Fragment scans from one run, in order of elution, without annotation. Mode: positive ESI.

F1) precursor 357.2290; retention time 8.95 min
(109.101,154) / (113.059,82) / (116.050,120) / (135.080,130) / (139.073,154)
(139.085,89) / (142.065,113) / (145.099,158) / (149.139,213) / (151.114,151)
(161.057,141) / (161.095,86) / (163.071,141) / (188.161,127) / (197.092,251)
(201.085,113) / (203.042,96) / (205.159,999) / (233.147,300) / (233.156,657)
(234.153,141) / (253.206,100) / (256.885,86) / (259.127,106) / (261.156,270)
(265.171,130) / (271.207,113) / (275.175,216) / (275.207,247) / (276.149,151)
(283.267,127) / (299.210,144) / (317.165,86) / (317.187,103) / (317.212,154)
(339.248,151)

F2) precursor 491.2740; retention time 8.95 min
(91.051,297) / (109.070,346) / (135.078,198) / (165.092,198) / (165.131,257)
(173.093,277) / (181.084,247) / (185.141,554) / (192.100,198) / (194.935,198)
(225.082,208) / (233.067,208) / (243.051,247) / (305.097,346) / (326.174,198)
(333.180,237) / (333.211,534) / (337.146,198) / (338.083,227) / (363.217,237)
(365.162,198) / (368.790,297) / (388.219,267) / (403.318,257) / (404.325,237)
(405.213,247) / (410.234,198) / (418.257,208) / (431.198,247) / (433.253,198)
(448.239,198) / (451.181,405) / (451.274,999) / (455.255,494) / (455.785,198)
(473.302,198)

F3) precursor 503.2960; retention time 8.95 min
(89.062,468) / (117.057,596) / (167.119,351) / (221.117,421) / (221.137,438)
(224.148,351) / (242.992,508) / (258.144,333) / (263.050,421) / (294.146,368)
(303.127,368) / (306.160,351) / (309.173,351) / (310.161,386) / (321.167,491)
(323.258,596) / (331.189,351) / (332.279,403) / (352.210,351) / (355.207,526)
(371.265,351) / (380.175,403) / (389.231,351) / (393.160,368) / (401.286,421)
(409.096,999) / (416.397,438) / (430.191,473) / (434.289,368) / (434.965,526)
(442.249,491) / (443.184,491) / (443.262,386) / (444.228,351) / (463.272,789)
(487.794,578)

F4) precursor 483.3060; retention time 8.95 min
(108.082,79) / (109.082,45) / (133.096,52) / (149.132,45) / (166.131,45)
(175.119,52) / (177.086,45) / (187.148,45) / (188.040,68) / (219.102,54)
(229.117,65) / (234.151,54) / (253.115,106) / (265.112,45) / (273.119,47)
(273.134,83) / (274.138,187) / (285.174,47) / (311.270,74) / (319.986,54)
(328.159,52) / (332.184,59) / (351.177,59) / (369.268,56) / (370.667,54)
(387.188,61) / (390.238,117) / (410.377,52) / (419.291,56) / (423.158,81)
(427.188,63) / (442.183,47) / (442.293,47) / (443.246,52) / (461.186,104)
(483.307,999)

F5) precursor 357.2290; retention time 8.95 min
(105.028,57) / (121.097,64) / (127.006,73) / (131.137,97) / (133.102,101)
(134.008,57) / (135.082,167) / (145.100,137) / (148.083,101) / (149.100,85)
(149.141,63) / (157.112,122) / (171.112,61) / (173.124,71) / (173.137,57)
(177.162,70) / (187.154,141) / (188.160,59) / (200.106,73) / (205.161,999)
(206.156,153) / (215.138,160) / (215.152,186) / (233.152,464) / (247.126,59)
(248.174,71) / (261.122,61) / (261.147,61) / (265.181,335) / (265.197,87)
(271.142,78) / (283.290,111) / (316.174,61) / (316.199,82) / (317.135,59)
(357.228,68)

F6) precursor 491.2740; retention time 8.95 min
(117.087,227) / (137.135,211) / (140.057,195) / (174.102,471) / (179.141,154)
(182.974,999) / (198.102,162) / (203.111,357) / (205.114,203) / (217.114,284)
(221.097,300) / (228.109,187) / (229.136,162) / (231.025,211) / (245.143,154)
(250.090,171) / (273.191,211) / (279.160,162) / (283.731,171) / (319.224,162)
(325.241,179) / (351.132,309) / (354.230,260) / (357.149,162) / (359.218,203)
(376.334,171) / (385.312,195) / (410.131,252) / (411.108,276) / (413.232,203)
(429.276,268) / (436.244,171) / (440.761,260) / (444.176,292) / (448.248,195)
(451.207,423)

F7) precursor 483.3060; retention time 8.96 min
(89.058,85) / (97.108,136) / (106.018,89) / (121.097,102) / (123.123,170)
(133.062,110) / (141.128,140) / (195.104,102) / (197.079,106) / (201.015,89)
(201.124,93) / (207.074,106) / (209.078,102) / (219.184,98) / (231.120,250)
(238.858,85) / (273.128,999) / (274.132,89) / (274.147,102) / (283.193,144)
(289.184,89) / (311.132,93) / (355.159,106) / (360.194,89) / (361.154,110)
(364.117,127) / (369.225,89) / (380.240,127) / (388.252,93) / (399.249,110)
(401.195,106) / (415.242,114) / (419.282,89) / (422.166,93) / (428.176,89)
(443.194,119)

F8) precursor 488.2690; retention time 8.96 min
(149.033,777) / (151.094,444) / (166.029,622) / (170.118,444) / (211.120,555)
(229.151,444) / (243.120,555) / (248.094,444) / (261.155,733) / (276.124,999)
(283.213,555) / (291.966,577) / (313.127,488) / (329.078,533) / (329.140,488)
(330.045,466) / (331.195,488) / (339.065,488) / (347.151,599) / (365.142,466)
(366.114,622) / (375.183,555) / (384.117,533) / (384.216,599) / (391.194,466)
(405.221,799) / (426.165,643) / (426.302,533) / (428.256,555) / (429.140,533)
(431.279,488) / (440.171,488) / (443.235,555) / (444.655,533) / (447.246,821)
(479.734,555)

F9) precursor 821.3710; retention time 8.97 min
(161.059,28) / (188.075,28) / (221.133,30) / (265.113,30) / (280.079,36)
(285.232,31) / (301.088,76) / (305.090,33) / (347.162,28) / (362.183,40)
(408.198,48) / (453.111,28) / (454.102,28) / (458.058,31) / (483.127,31)
(493.332,39) / (524.303,36) / (584.281,51) / (630.344,31) / (656.925,28)
(676.833,37) / (688.866,44) / (694.833,34) / (698.939,45) / (713.294,31)
(737.229,30) / (750.471,31) / (764.076,31) / (774.896,31) / (776.176,34)
(821.373,999)

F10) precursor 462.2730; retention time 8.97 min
(123.041,243) / (142.872,297) / (149.088,243) / (150.028,284) / (158.092,446)
(190.151,284) / (190.162,270) / (191.114,999) / (193.090,243) / (223.044,446)
(226.125,297) / (237.052,608) / (248.082,284) / (250.070,324) / (288.958,608)
(305.160,351) / (308.110,365) / (316.238,270) / (320.130,311) / (339.167,581)
(347.230,270) / (350.169,405) / (363.229,351) / (374.254,257) / (380.206,311)
(381.149,270) / (399.270,311) / (403.242,257) / (409.775,270) / (421.225,351)
(422.193,286) / (422.282,743) / (426.266,297) / (427.208,270) / (444.324,324)
(445.293,324)

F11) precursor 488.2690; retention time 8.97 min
(70.020,450) / (95.085,533) / (104.992,416) / (107.055,350) / (124.082,366)
(144.927,350) / (149.021,516) / (154.084,350) / (189.059,583) / (200.059,400)
(219.118,350) / (231.213,350) / (237.078,400) / (243.120,366) / (263.117,366)
(275.174,999) / (284.169,383) / (286.193,383) / (291.192,466) / (303.142,366)
(304.160,400) / (327.193,366) / (334.221,716) / (359.225,816) / (389.242,566)
(391.204,682) / (403.256,966) / (432.112,366) / (433.700,533) / (447.020,433)
(447.157,400) / (448.245,416) / (453.257,716) / (470.081,483) / (471.309,366)
(471.447,400)

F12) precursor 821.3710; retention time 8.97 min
(78.033,42) / (160.075,35) / (265.140,37) / (291.108,48) / (375.196,71)
(419.197,33) / (453.098,66) / (461.283,37) / (495.248,33) / (533.337,38)
(619.809,33) / (652.695,48) / (664.018,60) / (664.243,48) / (698.923,33)
(700.827,44) / (704.820,33) / (705.341,73) / (719.860,37) / (722.008,51)
(736.590,188) / (757.862,70) / (758.886,187) / (764.392,33) / (786.367,33)
(821.377,999)

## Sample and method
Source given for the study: cover crops
Preparation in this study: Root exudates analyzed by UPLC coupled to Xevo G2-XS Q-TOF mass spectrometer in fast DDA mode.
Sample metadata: material: root exudate
Title: CoverCrop RootExudates LCMS/MS DDA
